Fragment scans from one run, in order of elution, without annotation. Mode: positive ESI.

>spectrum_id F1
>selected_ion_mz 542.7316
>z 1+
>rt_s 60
"m/z","abundance"
"122.9246","100"
"206.8862","63"
"290.8471","19"

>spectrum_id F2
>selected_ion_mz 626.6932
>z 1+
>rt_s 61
"m/z","abundance"
"122.9247","100"
"206.8862","56"
"290.8471","41"

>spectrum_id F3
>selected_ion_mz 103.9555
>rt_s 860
"m/z","abundance"
"86.0604","19"
"86.0967","19"
"87.0443","100"
"103.9556","4"

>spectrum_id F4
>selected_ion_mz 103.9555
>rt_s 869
"m/z","abundance"
"86.0602","10"
"86.0968","19"
"87.0443","100"
"91.9279","5"

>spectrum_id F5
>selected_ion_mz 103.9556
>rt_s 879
"m/z","abundance"
"86.0603","33"
"87.0443","100"
"89.9609","8"
"91.9260","9"

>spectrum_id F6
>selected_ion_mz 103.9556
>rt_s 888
"m/z","abundance"
"72.9439","7"
"86.0605","9"
"87.0443","100"

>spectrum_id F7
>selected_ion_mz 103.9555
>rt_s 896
"m/z","abundance"
"86.0603","8"
"87.0442","100"
"95.9797","8"

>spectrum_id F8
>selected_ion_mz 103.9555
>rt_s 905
"m/z","abundance"
"74.0720","6"
"74.8822","6"
"86.0603","14"
"87.0443","100"

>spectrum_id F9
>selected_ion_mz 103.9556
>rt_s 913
"m/z","abundance"
"86.0602","14"
"87.0442","100"
"95.9755","10"

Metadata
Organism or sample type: Solanum lycopersicum
Instrument: Q Exactive
Preparation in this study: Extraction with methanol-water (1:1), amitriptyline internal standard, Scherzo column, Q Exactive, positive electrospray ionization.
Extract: methanol-water (1:1)
Method: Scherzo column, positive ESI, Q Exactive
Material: Placenta
Title: Tomato Endophyte Positive Mode
